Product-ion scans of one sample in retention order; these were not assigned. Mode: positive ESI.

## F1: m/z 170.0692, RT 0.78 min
mz_values: [43.020,55.056,57.069,58.996,65.043,68.051,72.084,77.034,79.055,84.079,92.052,93.064,97.051,116.056,128.051,138.042,139.049,142.058,143.061,152.062,153.052,155.072]
intensity_values: [138,275,138,138,138,138,275,138,138,275,275,275,275,550,275,275,413,275,999,275,687,275]

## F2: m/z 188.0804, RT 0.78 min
mz_values: [58.996,65.041,66.051,70.999,82.050,84.005,87.026,97.011,99.028,106.066,107.076,138.046,139.049,140.060,152.057,170.068]
intensity_values: [167,115,39,39,39,39,59,59,394,98,231,39,999,359,473,708]

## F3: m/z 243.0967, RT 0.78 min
mz_values: [145.082,170.073,172.093,198.072,200.089,243.098]
intensity_values: [55,81,757,999,72,380]

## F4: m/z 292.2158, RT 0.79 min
mz_values: [55.020,69.068,70.068,71.050,77.042,86.092,93.060,120.086,130.066,136.067,145.079,157.085,160.101,170.080,172.090,182.077,198.076,200.089,216.085,218.087,243.103,246.167]
intensity_values: [42,42,83,42,42,42,42,125,125,83,125,83,83,125,611,83,999,83,166,83,472,83]

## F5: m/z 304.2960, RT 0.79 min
mz_values: [41.045,43.054,44.054,56.051,57.071,58.066,68.052,69.070,70.064,71.087,74.064,83.090,85.102,86.061,88.075,106.088,118.091,122.085,146.122,256.270,286.297,304.297]
intensity_values: [34,131,34,284,308,214,85,124,93,626,485,51,145,68,157,226,121,789,51,411,85,999]

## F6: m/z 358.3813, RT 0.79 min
mz_values: [43.055,57.071,59.055,62.062,70.075,72.082,85.106,87.047,88.078,95.088,102.092,106.088,120.063,133.090,147.107,175.106,270.291,284.306,314.356,332.325,340.369,358.380]
intensity_values: [16,10,10,10,10,10,10,32,28,10,21,87,10,10,10,10,16,16,16,26,82,999]

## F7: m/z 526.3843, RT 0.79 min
mz_values: [45.941,69.894,70.063,91.056,93.867,103.078,114.889,118.068,120.069,131.054,133.092,159.093,161.104,169.795,188.075,192.173,205.109,219.095,340.371,358.382,440.388,445.404]
intensity_values: [37,37,74,37,37,37,37,37,37,37,37,37,37,37,185,37,74,37,111,999,74,74]

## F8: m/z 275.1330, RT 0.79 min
mz_values: [41.041,43.056,44.051,57.072,58.076,70.068,71.075,72.092,85.103,88.079,89.082,102.094,103.098,106.090,107.093,231.264,257.279]
intensity_values: [35,124,47,208,56,431,72,45,43,999,251,170,73,669,162,72,949]

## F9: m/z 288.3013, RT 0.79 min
mz_values: [43.054,57.071,70.067,71.087,85.103,88.078,102.093,106.089,257.277,270.288,275.288,288.300]
intensity_values: [22,55,78,40,21,146,46,134,80,119,454,999]

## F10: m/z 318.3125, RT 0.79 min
mz_values: [57.070,70.067,88.078,102.093,256.274,288.298,300.301,318.313]
intensity_values: [43,71,204,118,999,231,58,677]

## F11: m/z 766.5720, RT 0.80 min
mz_values: [184.076,256.272,318.310,339.304,625.545,766.582]
intensity_values: [39,81,64,32,999,70]

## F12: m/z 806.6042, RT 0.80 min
mz_values: [184.079,782.603,806.602]
intensity_values: [500,81,999]

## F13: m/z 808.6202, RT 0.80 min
mz_values: [184.079,806.602,808.615]
intensity_values: [564,98,999]

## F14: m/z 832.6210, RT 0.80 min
mz_values: [184.079,808.618,832.620]
intensity_values: [417,349,999]

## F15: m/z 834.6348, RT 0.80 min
mz_values: [184.079,832.616,834.633]
intensity_values: [380,129,999]

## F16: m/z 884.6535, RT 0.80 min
mz_values: [184.079,862.664,884.655]
intensity_values: [306,333,999]

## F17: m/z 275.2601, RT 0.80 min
mz_values: [41.040,43.055,44.051,57.071,58.075,70.067,71.086,72.090,85.104,88.078,89.080,102.093,103.098,106.089,107.093,230.257,231.260,256.277,257.277]
intensity_values: [41,126,46,264,64,457,78,51,54,999,288,179,66,762,183,36,75,209,998]

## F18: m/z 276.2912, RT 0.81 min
mz_values: [43.055,44.051,57.071,58.074,70.067,71.070,72.092,85.103,88.078,89.080,90.083,102.093,103.098,106.088,107.092,108.093,231.260,232.263,256.270,257.274,258.278,276.292]
intensity_values: [28,22,63,33,109,36,14,18,176,77,28,44,32,113,73,36,16,15,15,130,140,999]

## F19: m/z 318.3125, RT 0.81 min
mz_values: [70.067,88.078,102.093,256.272,300.301,318.313]
intensity_values: [41,155,69,999,43,696]

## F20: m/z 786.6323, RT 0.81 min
mz_values: [184.079,782.603,786.626]
intensity_values: [660,320,999]

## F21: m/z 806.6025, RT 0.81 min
mz_values: [184.079,786.634,806.606]
intensity_values: [504,82,999]

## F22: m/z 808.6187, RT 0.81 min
mz_values: [184.079,806.598,808.618]
intensity_values: [435,81,999]

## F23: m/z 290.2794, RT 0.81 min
mz_values: [41.039,43.055,56.052,57.072,58.067,71.089,74.064,85.104,86.064,88.077,104.076,118.092,122.084,228.239,240.907,242.255,243.756,243.953,245.167,272.267,290.282]
intensity_values: [30,30,215,236,61,61,124,61,30,153,30,87,76,30,30,999,30,30,30,46,422]

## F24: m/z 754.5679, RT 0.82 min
mz_values: [184.079,613.540,754.571]
intensity_values: [930,41,999]

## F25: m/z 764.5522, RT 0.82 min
mz_values: [184.079,339.296,623.526,758.603]
intensity_values: [285,33,999,812]

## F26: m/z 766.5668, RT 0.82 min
mz_values: [184.079,339.306,623.533,625.542,766.575]
intensity_values: [67,42,119,999,95]

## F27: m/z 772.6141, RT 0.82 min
mz_values: [184.079,625.545,766.575,772.610]
intensity_values: [803,470,41,999]

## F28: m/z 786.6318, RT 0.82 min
mz_values: [184.079,786.630]
intensity_values: [523,999]

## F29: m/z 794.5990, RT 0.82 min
mz_values: [184.081,653.575,786.634,794.605]
intensity_values: [474,52,999,418]

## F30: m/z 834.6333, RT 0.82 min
mz_values: [184.079,804.587,834.637]
intensity_values: [378,73,999]

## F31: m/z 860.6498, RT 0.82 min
mz_values: [184.079,834.637,860.647]
intensity_values: [342,999,497]

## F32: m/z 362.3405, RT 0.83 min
mz_values: [58.052,61.079,70.066,72.083,83.017,85.037,88.081,89.062,94.083,118.010,132.106,133.163,146.123,188.098,190.162,192.074,212.241,242.017,256.288,270.799,300.299,362.344]
intensity_values: [26,26,53,26,26,26,26,26,26,26,79,26,53,26,26,26,53,26,53,26,732,999]

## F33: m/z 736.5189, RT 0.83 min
mz_values: [311.271,595.497]
intensity_values: [44,999]

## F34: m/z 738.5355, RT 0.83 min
mz_values: [311.266,595.493,597.511,738.544]
intensity_values: [46,87,999,40]

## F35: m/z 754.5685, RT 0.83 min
mz_values: [184.081,746.598,754.564]
intensity_values: [858,65,999]

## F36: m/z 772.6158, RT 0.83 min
mz_values: [184.079,758.603,772.614]
intensity_values: [671,999,610]

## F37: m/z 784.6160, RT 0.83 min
mz_values: [184.079,778.563,784.617]
intensity_values: [537,42,999]

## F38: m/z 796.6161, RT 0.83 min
mz_values: [184.079,784.614,796.615]
intensity_values: [346,999,196]

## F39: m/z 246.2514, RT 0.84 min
mz_values: [41.042,43.055,44.051,57.073,60.046,70.066,71.090,83.085,85.105,87.025,88.079,102.094,106.088,136.065,184.209,202.227,209.128,228.239,246.253]
intensity_values: [28,211,56,270,28,441,56,28,70,28,735,204,476,28,28,70,28,272,999]

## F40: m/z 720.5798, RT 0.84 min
mz_values: [57.070,61.065,88.083,102.096,106.093,157.930,160.046,174.892,177.137,184.079,185.084,186.083,200.188,212.854,228.254,233.194,246.250,287.270,297.364,331.364,579.524,720.574]
intensity_values: [135,67,67,67,67,34,34,34,34,999,67,67,34,34,67,34,303,34,34,67,67,735]

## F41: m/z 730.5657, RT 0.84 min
mz_values: [184.079,730.568]
intensity_values: [999,730]

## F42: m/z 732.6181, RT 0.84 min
mz_values: [184.079,730.564]
intensity_values: [999,101]

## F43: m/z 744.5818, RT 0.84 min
mz_values: [184.079,603.552,732.579,744.579]
intensity_values: [999,275,313,675]

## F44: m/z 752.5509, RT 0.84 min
mz_values: [184.077,603.545,611.509,744.583,752.546]
intensity_values: [894,72,122,176,999]

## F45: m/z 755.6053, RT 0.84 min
mz_values: [184.081,185.086,752.554]
intensity_values: [999,139,109]

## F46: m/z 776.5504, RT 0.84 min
mz_values: [171.852,184.079,185.076,386.292,593.465,614.550,635.525,717.488,755.575,756.580,776.545]
intensity_values: [33,665,107,33,49,33,157,49,999,33,426]

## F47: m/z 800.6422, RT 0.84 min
mz_values: [86.100,98.888,102.063,104.107,137.990,184.079,185.080,209.781,245.827,255.937,271.121,291.927,313.303,345.911,353.273,359.367,386.370,617.497,741.495,776.545,776.650,800.634]
intensity_values: [53,27,27,27,27,732,53,53,27,27,27,27,27,27,27,27,27,53,133,155,106,999]

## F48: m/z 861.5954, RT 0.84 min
mz_values: [79.115,86.100,124.933,147.178,159.025,184.079,185.084,196.769,206.103,229.085,262.060,263.061,281.290,295.859,334.390,338.851,361.339,415.052,483.102,802.504,813.630,844.626]
intensity_values: [32,63,32,32,32,999,95,32,32,32,32,32,32,32,32,32,32,32,63,63,290,63]

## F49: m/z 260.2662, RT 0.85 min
mz_values: [43.044,57.076,70.067,71.090,72.086,81.024,82.975,84.051,85.033,88.081,90.057,95.089,99.884,102.100,106.093,107.078,112.931,115.024,151.859,163.077,164.866,242.255]
intensity_values: [250,250,500,749,500,250,250,250,250,749,250,250,250,250,500,250,250,250,250,250,250,999]

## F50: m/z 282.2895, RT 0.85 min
mz_values: [43.058,57.072,59.038,67.054,69.068,72.086,83.049,87.048,88.079,93.070,121.104,141.100,149.022,173.173,174.083,176.192,178.832,223.973,252.283,260.265,264.237,266.003]
intensity_values: [500,500,500,999,500,500,500,999,500,500,500,500,500,428,428,428,500,999,500,999,500,500]

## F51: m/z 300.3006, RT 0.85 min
mz_values: [47.035,55.056,56.052,57.070,57.992,67.055,69.071,71.087,72.045,79.057,81.074,82.069,83.089,93.073,95.089,96.082,97.103,135.118,251.911,252.279,264.282,282.283]
intensity_values: [92,277,462,277,92,370,277,185,185,277,277,185,462,277,370,185,185,185,185,370,462,999]

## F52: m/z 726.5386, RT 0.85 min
mz_values: [56.049,67.055,69.035,70.048,166.901,184.087,252.279,264.282,282.285,301.132,316.988,343.320,390.291,414.874,445.401,451.015,462.437,463.759,477.116,523.408,585.511,726.547]
intensity_values: [182,182,182,182,182,726,182,182,182,182,182,182,182,182,182,182,182,182,182,182,999,545]

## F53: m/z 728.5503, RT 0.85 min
mz_values: [184.077,585.501,587.526,728.552]
intensity_values: [999,44,66,446]

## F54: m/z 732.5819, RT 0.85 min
mz_values: [184.079,732.586]
intensity_values: [995,999]

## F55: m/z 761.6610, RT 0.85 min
mz_values: [184.079,185.082,732.582]
intensity_values: [999,139,183]

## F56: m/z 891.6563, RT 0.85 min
mz_values: [184.079,185.084,761.618]
intensity_values: [313,55,999]

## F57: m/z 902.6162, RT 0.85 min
mz_values: [134.997,179.010,184.083,198.048,255.991,316.098,330.089,391.951,393.903,394.037,395.330,479.436,555.070,603.549,676.464,759.618,781.558,804.591,847.614,885.595,891.683,902.619]
intensity_values: [341,171,341,171,341,171,171,171,171,171,171,171,341,512,341,682,341,341,999,341,853,934]

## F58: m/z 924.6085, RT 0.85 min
mz_values: [183.858,184.085,209.024,210.796,220.182,226.089,240.188,242.172,246.131,248.937,260.247,264.278,266.333,617.944,715.490,781.573,863.304,869.612,880.621,902.627,906.617,907.557]
intensity_values: [178,356,178,178,178,178,356,178,178,178,178,178,178,356,356,533,356,999,356,356,533,356]

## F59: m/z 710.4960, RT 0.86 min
mz_values: [139.042,193.168,256.855,285.249,314.044,350.253,361.290,440.506,470.096,478.314,480.104,483.077,485.431,492.513,493.071,496.695,497.177,498.134,499.298,499.888,569.489,671.925]
intensity_values: [250,250,250,500,500,250,250,214,214,214,214,214,214,214,214,214,214,214,214,214,999,250]

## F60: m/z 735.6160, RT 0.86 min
mz_values: [111.116,125.867,171.071,184.074,185.085,186.079,187.083,237.902,289.143,333.178,360.252,385.296,386.190,389.736,394.743,403.272,453.816,462.374,485.180,496.347,554.299,569.479]
intensity_values: [86,86,86,999,257,342,86,86,86,86,86,86,86,86,171,86,86,86,86,86,86,171]

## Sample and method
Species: Homo sapiens
Mass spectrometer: ABI Sciex 6600 TripleTOF
Genotype: wild type
Material: breast cancer cells
Strain: MCF-7
Sample: chromatography: Reversed phase; ACQUITY UPLC BEH Amide (100 x 2.1mm,1.7um)
Data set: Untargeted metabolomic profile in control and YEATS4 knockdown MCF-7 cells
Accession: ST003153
